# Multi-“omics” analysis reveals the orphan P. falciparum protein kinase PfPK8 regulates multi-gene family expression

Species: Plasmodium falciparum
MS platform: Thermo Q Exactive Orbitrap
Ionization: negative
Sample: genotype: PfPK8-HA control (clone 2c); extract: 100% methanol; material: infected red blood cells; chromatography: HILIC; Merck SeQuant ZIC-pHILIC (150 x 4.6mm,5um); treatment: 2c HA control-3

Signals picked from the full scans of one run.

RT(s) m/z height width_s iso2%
942 804.330 2.8e5 5 -
942 755.340 2.2e5 6 -
942 902.308 2.0e5 7 -
942 951.297 1.6e5 6 -
942 1119.784 1.5e5 5 -
942 241.156 1.3e5 3 -
942 101.061 1.1e5 337 -
942 241.217 1.1e5 41 -
942 157.087 8.1e4 8 -
943 825.850 5.0e5 6 -
943 923.828 4.3e5 5 -
943 356.999 3.3e5 14 -
943 776.861 2.8e5 6 -
943 194.976 2.1e5 6 -
943 874.839 2.0e5 5 -
943 133.031 1.9e5 7 -
943 1021.804 1.7e5 6 -
943 749.852 9.7e4 8 -
943 231.994 9.1e4 13 -
943 533.925 8.8e4 7 -
943 767.407 8.5e4 7 -
943 158.527 8.3e4 11 -
944 133.029 4.3e5 13 -
944 896.360 2.2e5 5 -
944 132.998 1.4e5 6 -
944 112.997 1.3e5 12 -
944 307.115 1.3e5 14 -
944 678.885 1.1e5 4 -
944 454.976 9.8e4 10 -
944 131.091 9.4e4 12 -
944 1162.824 8.5e4 5 -
944 237.998 5.7e4 11 -
944 966.869 3.1e5 8 -
944 749.395 2.1e5 8 -
944 847.372 1.6e5 7 -
944 945.348 1.3e5 5 -
944 717.527 6.5e4 5 -
944 182.059 5.6e4 10 -
944 114.990 5.5e4 13 -
944 408.109 5.3e4 11 -
945 868.892 4.3e5 8 -
945 988.389 1.7e5 6 -
945 917.881 1.4e5 8 -
945 1015.857 1.2e5 6 -
945 139.994 1.1e5 8 -
945 1086.365 8.5e4 4 -
945 555.865 7.9e4 16 -
945 858.363 7.2e4 5 -
945 880.872 6.6e4 5 -
945 311.168 5.8e4 32 -
945 405.091 5.4e4 9 -
946 219.978 3.2e5 13 -
946 1009.912 2.4e5 8 -
946 721.927 2.2e5 7 -
946 819.904 2.2e5 6 -
946 700.406 1.6e5 7 -
946 1107.891 1.4e5 10 -
946 890.413 1.3e5 7 -
946 939.402 1.3e5 6 -
946 141.009 6.3e4 12 -
946 781.906 5.7e4 8 -
947 911.935 4.9e5 9 -
947 112.978 2.4e5 5 -
947 540.206 1.9e5 14 -
947 743.449 1.3e5 8 -
947 960.922 1.2e5 6 -
947 1037.380 1.0e5 5 -
947 1058.899 1.0e5 6 -
947 1031.435 7.3e4 8 -
947 651.417 7.1e4 6 -
947 187.098 6.7e4 15 -
947 416.190 6.4e4 9 -
947 760.386 5.1e4 8 -
948 386.016 1.9e5 12 -
948 792.437 1.7e5 8 -
948 841.426 1.5e5 7 -
948 862.946 1.0e5 8 -
948 1150.931 9.7e4 9 -
948 246.146 9.6e4 12 -
948 982.443 7.1e4 7 -
948 266.968 6.8e4 12 -
948 950.392 6.4e4 7 -
948 1129.408 5.8e4 5 -
949 618.004 2.2e5 9 -
949 379.008 2.2e5 10 -
949 954.977 2.2e5 8 -
949 1052.954 1.8e5 8 -
949 168.991 1.3e5 12 -
949 764.969 8.0e4 6 -
949 933.914 7.9e4 11 -
949 998.019 7.7e4 5 -
949 933.455 7.7e4 6 -
949 1080.422 6.8e4 4 -
949 638.183 5.8e4 10 -
949 1095.997 5.6e4 6 -
949 901.403 5.6e4 6 -
949 884.466 5.2e4 5 -
950 476.984 3.1e5 10 -
950 857.000 2.2e5 8 -
950 140.003 1.4e5 9 -
